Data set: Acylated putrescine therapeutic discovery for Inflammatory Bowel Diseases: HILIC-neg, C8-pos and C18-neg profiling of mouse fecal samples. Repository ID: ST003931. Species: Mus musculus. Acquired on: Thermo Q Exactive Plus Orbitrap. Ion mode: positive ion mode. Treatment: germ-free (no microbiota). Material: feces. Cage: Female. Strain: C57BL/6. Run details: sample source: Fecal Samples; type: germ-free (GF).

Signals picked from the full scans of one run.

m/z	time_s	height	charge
808.593	484	5.6e5	1
669.741	484	4.3e5	-
716.538	484	1.2e6	-
552.415	484	4.8e5	2
669.490	484	2.5e5	-
717.206	484	2.4e5	-
716.872	484	6.4e5	-
599.947	484	6.2e5	-
541.661	484	5.6e5	-
541.410	485	4.2e5	2
794.921	485	3.8e5	-
600.198	485	8.4e5	-
669.992	485	2.8e5	-
872.302	485	2.7e5	-
1064.787	485	2.3e5	2
659.236	485	2.2e5	-
449.376	485	1.0e6	1
793.918	485	6.5e5	3
458.436	485	4.7e5	-
658.484	485	3.8e5	1
600.449	485	6.7e5	-
530.655	485	5.2e5	2
779.911	486	8.0e5	-
658.734	486	5.6e5	-
444.421	486	1.3e6	1
589.191	486	1.1e6	-
658.986	486	3.9e5	-
600.699	486	3.2e5	-
427.394	486	1.3e6	1
780.246	487	4.7e5	-
799.534	487	2.3e5	1
409.383	487	1.2e6	1
794.586	487	6.6e5	1
638.609	487	6.4e5	1
668.620	487	5.6e5	1
700.573	487	5.5e5	1
577.934	487	6.2e5	2
722.555	487	6.2e5	1
647.477	487	4.0e5	2
734.631	487	3.0e5	1
279.232	487	2.6e5	-
857.291	487	2.3e5	3
779.242	487	9.2e5	3
578.185	487	7.9e5	2
588.940	487	6.9e5	2
433.405	487	5.4e5	1
1042.773	487	4.9e5	2
530.404	487	4.4e5	2
439.392	487	3.2e5	1
764.567	488	1.1e6	3
636.972	488	5.6e5	-
524.505	488	5.3e5	1
412.415	488	4.2e5	1
589.693	488	3.9e5	-
474.452	488	3.3e5	1
479.408	488	3.1e5	-
699.593	488	3.0e5	1
506.494	488	2.4e5	1
647.728	488	5.8e5	2
625.464	488	5.3e5	-
554.515	488	4.2e5	1
546.486	488	2.4e5	1
455.410	488	3.3e5	1
842.616	488	3.1e5	3
636.721	489	6.5e5	2
695.258	489	2.5e5	-
560.505	489	1.2e6	1
827.941	489	4.5e5	3
765.904	489	2.4e5	-
540.536	489	1.1e6	1
536.505	489	6.8e5	1
625.966	489	5.6e5	-
567.429	489	4.9e5	-
684.251	489	2.9e5	-
749.891	490	1.2e6	3
432.421	490	4.1e5	-
835.534	490	1.2e6	1
857.516	490	5.9e5	1
582.487	490	3.2e5	1
567.680	490	3.1e5	-
558.487	490	2.4e5	1
879.498	490	2.2e5	1
625.715	490	7.7e5	2
566.927	490	5.9e5	1
736.219	490	4.8e5	-
873.482	490	2.4e5	-
567.178	491	6.8e5	-
735.885	491	1.0e6	1
828.609	491	4.5e5	-
615.210	491	3.2e5	-
814.268	491	3.2e5	-
672.994	491	2.6e5	2
556.172	491	7.5e5	2
706.539	492	1.2e6	1
735.216	492	1.2e6	3
490.426	492	6.8e5	1
762.610	492	6.6e5	1
473.400	492	2.4e5	1
603.702	492	8.5e5	-
614.708	492	8.2e5	-
